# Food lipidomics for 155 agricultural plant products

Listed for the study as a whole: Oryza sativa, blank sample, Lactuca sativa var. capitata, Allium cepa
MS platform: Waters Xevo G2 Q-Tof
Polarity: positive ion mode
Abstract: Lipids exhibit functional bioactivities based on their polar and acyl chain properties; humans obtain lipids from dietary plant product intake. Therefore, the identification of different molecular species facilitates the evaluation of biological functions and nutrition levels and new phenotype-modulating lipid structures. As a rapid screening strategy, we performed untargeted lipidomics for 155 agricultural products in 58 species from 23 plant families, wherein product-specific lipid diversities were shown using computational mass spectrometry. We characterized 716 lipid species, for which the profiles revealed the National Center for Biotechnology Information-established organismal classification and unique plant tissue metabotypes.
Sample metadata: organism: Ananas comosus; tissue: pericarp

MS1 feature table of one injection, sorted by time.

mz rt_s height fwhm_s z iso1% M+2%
690.5008 713 4.4e2 2 - - -
128.1067 713 3.7e2 1 - - -
169.1323 713 1.0e3 2 - - -
251.1882 714 4.2e2 3 - - -
125.1120 714 8.2e2 1 - - -
170.1307 714 1.2e3 6 1 17 -
930.8567 714 7.6e2 1 - - -
151.1234 715 4.4e2 3 - - -
149.0232 715 9.6e2 7 - - -
983.9499 715 3.8e2 1 - - -
930.8811 715 1.2e3 3 - - -
1163.0397 715 9.9e2 2 - - -
932.9127 716 5.9e2 2 - - -
1164.0498 716 3.6e2 5 - - -
114.0905 716 5.8e2 2 - - -
871.5793 716 5.5e2 2 - - -
128.1045 716 5.5e2 3 - - -
301.2140 716 4.1e2 3 - - -
450.3550 716 3.7e2 3 - - -
1008.9370 717 4.5e2 3 - - -
279.1641 717 3.9e2 1 - - -
167.0336 717 7.0e2 2 - - -
125.1076 717 5.7e2 4 - - -
171.1497 717 6.4e2 3 - - -
450.3554 718 4.1e2 1 - - -
931.8966 718 1.2e3 5 - - -
1312.2163 718 4.1e2 2 - - -
139.1211 719 4.4e2 4 - - -
251.1840 719 4.2e2 3 - - -
170.1299 719 1.2e3 3 - - -
111.0926 719 1.1e3 6 - - -
972.9257 719 3.6e2 5 - - -
1311.2463 720 5.9e2 1 1 94 37
1311.2252 720 3.9e2 2 - - -
171.1511 721 6.5e2 7 - - -
931.8878 721 9.6e2 1 - - -
427.3768 721 6.8e2 6 - - -
170.1276 722 9.5e2 2 - - -
207.1615 722 4.4e2 4 - - -
1311.2437 723 8.3e2 1 - - -
151.1279 723 3.7e2 2 - - -
156.1395 724 4.3e2 2 - - -
279.1605 724 4.0e2 2 - - -
114.0940 724 5.8e2 2 - - -
392.2936 724 5.7e2 2 - - -
169.1407 724 4.5e2 3 - - -
1311.2306 724 8.0e2 3 - - -
301.2158 724 4.8e2 2 1 31 -
183.1502 724 4.3e2 2 - - -
142.1241 725 4.4e2 2 - - -
111.0915 725 7.5e2 4 - - -
169.1310 725 5.5e2 3 - - -
169.1356 726 8.5e2 3 - - -
183.1447 726 4.7e2 3 - - -
1131.3097 726 4.6e2 2 1 44 -
427.3764 726 7.0e2 11 - - -
158.1536 726 3.9e2 2 - - -
125.1059 726 4.0e2 2 - - -
188.9593 727 1.1e3 6 - - -
147.9342 727 1.1e3 1 - - -
279.1499 727 5.8e2 2 - - -
155.1195 727 4.6e2 2 - - -
195.1190 727 6.2e2 1 - - -
171.1476 727 7.9e2 2 - - -
690.5091 727 4.3e2 2 - - -
301.2206 727 7.5e2 2 - - -
129.1049 727 4.1e2 5 - - -
392.2932 728 4.5e2 3 - - -
279.1591 728 4.4e2 4 - - -
1128.8247 728 4.1e2 3 2 123 -
207.1591 728 5.2e2 2 - - -
190.9590 728 9.6e2 24 - - -
1311.2332 728 6.1e2 7 - - -
167.0388 729 3.7e2 3 - - -
183.1487 729 6.7e2 2 - - -
301.2172 729 7.7e2 1 - - -
114.0942 729 5.0e2 2 - - -
392.2902 730 4.8e2 1 - - -
156.1428 730 3.9e2 2 - - -
171.1527 730 3.8e2 1 - - -
235.1706 731 5.1e2 2 - - -
149.0243 731 1.3e3 30 - - -
170.1276 731 1.2e3 3 - - -
1312.2307 731 8.0e2 5 - - -
128.1081 731 5.8e2 5 - - -
167.0336 731 4.4e2 3 - - -
207.1642 731 4.1e2 3 - - -
1353.2581 731 3.9e2 2 - - -
1311.2504 731 7.3e2 3 - - -
114.0904 731 6.4e2 2 - - -
1131.3065 731 4.2e2 3 - - -
118.0832 732 7.8e2 1 - - -
129.0984 732 5.0e2 3 - - -
1312.2559 732 5.2e2 3 - - -
188.9583 733 6.6e2 3 - - -
885.5646 733 5.5e2 2 - - -
871.5904 733 3.8e2 3 - - -
392.2845 733 6.2e2 3 - - -
1129.8114 733 8.8e2 3 - - -
199.1681 734 5.8e2 2 - - -
692.5298 734 3.6e2 3 - - -
690.5135 734 3.7e2 2 - - -
156.1434 735 6.2e2 3 - - -
147.9325 735 1.6e3 8 - - -
167.0368 735 4.9e2 3 - - -
129.1045 735 4.9e2 8 - - -
1128.8080 735 3.8e2 4 - - -
207.1572 736 5.1e2 2 - - -
125.1101 736 4.8e2 7 - - -
1129.3120 736 5.7e2 9 2 119 -
151.1248 736 4.8e2 1 - - -
190.9589 737 8.1e2 1 - - -
171.1515 737 6.8e2 4 - - -
118.0881 737 4.8e2 2 - - -
970.9120 737 6.7e2 2 - - -
167.0327 737 4.6e2 2 - - -
1128.7948 737 3.8e2 2 - - -
149.0276 737 7.1e2 2 - - -
1130.3072 738 5.6e2 3 2 103 -
427.3596 738 3.7e2 2 - - -
188.9574 738 8.3e2 7 - - -
114.0933 738 4.1e2 4 - - -
153.1292 738 4.2e2 2 - - -
1128.8216 738 6.7e2 2 - - -
971.9217 739 9.0e2 2 - - -
970.9305 739 1.5e3 4 - - -
169.1321 739 8.7e2 3 - - -
188.9607 740 7.7e2 4 - - -
392.2874 740 4.5e2 2 1 30 -
872.5653 740 4.2e2 2 - - -
301.2106 741 8.1e2 2 - - -
111.0942 741 6.5e2 3 - - -
170.1302 742 1.5e3 13 1 10 -
971.9403 742 9.4e2 2 - - -
970.9214 742 9.4e2 2 - - -
131.1079 742 4.2e2 2 - - -
183.1043 742 4.0e2 1 - - -
1130.3096 742 5.2e2 2 - - -
125.1074 742 5.7e2 4 - - -
151.1243 742 4.0e2 1 - - -
167.0335 743 5.2e2 6 - - -
279.1553 743 4.3e2 2 - - -
118.0855 743 3.9e2 3 - - -
970.9507 743 7.1e2 2 - - -
301.2179 743 4.5e2 6 - - -
392.2774 744 7.4e2 2 - - -
1130.8147 744 7.2e2 3 - - -
129.1041 744 5.0e2 5 - - -
169.1350 744 1.0e3 4 - - -
190.9570 744 9.7e2 5 - - -
871.5721 744 5.2e2 7 - - -
128.1071 744 4.2e2 6 - - -
1312.2451 744 3.6e2 2 - - -
167.0371 745 6.3e2 4 - - -
971.9243 745 3.6e2 2 - - -
301.2130 745 5.4e2 3 - - -
151.1231 745 6.8e2 2 - - -
171.1473 745 4.8e2 4 - - -
139.1280 745 4.0e2 2 - - -
1311.2471 746 5.0e2 4 1 86 -
111.0919 746 1.5e3 2 - - -
1130.3134 746 4.7e2 3 - - -
190.9604 746 9.9e2 6 - - -
183.1539 746 4.9e2 2 - - -
139.1252 746 3.8e2 5 - - -
279.1594 747 7.6e2 3 - - -
125.1093 747 3.9e2 6 - - -
872.5748 748 4.2e2 4 - - -
1128.8067 748 4.0e2 6 1 93 -
251.1842 748 5.3e2 3 - - -
1131.3028 748 4.6e2 4 - - -
149.0274 748 9.5e2 6 - - -
167.0320 748 3.7e2 4 - - -
114.0921 749 4.5e2 3 - - -
427.3805 749 4.3e2 4 - - -
155.1201 749 3.8e2 2 - - -
338.3386 749 4.3e2 3 - - -
139.1248 749 4.0e2 2 - - -
427.3686 750 6.3e2 4 - - -
130.0547 750 4.5e2 2 - - -
449.3419 751 4.1e2 2 - - -
128.1083 751 6.1e2 5 - - -
171.1534 751 4.8e2 2 - - -
207.1556 751 4.5e2 3 - - -
155.1130 751 5.3e2 1 - - -
125.1058 751 4.9e2 2 - - -
149.9323 751 1.2e3 11 - - -
301.2171 751 6.0e2 3 - - -
199.1746 751 5.0e2 2 - - -
129.1066 752 4.0e2 3 - - -
171.1463 752 4.8e2 1 - - -
156.1395 752 5.5e2 2 - - -
125.1103 752 4.2e2 2 - - -
157.1323 752 3.8e2 2 - - -
167.0374 752 5.0e2 3 - - -
129.1011 752 4.9e2 4 - - -
427.3755 753 7.1e2 4 - - -
169.1349 753 9.0e2 8 - - -
1191.0741 753 4.8e2 3 - - -
139.1209 754 4.6e2 4 - - -
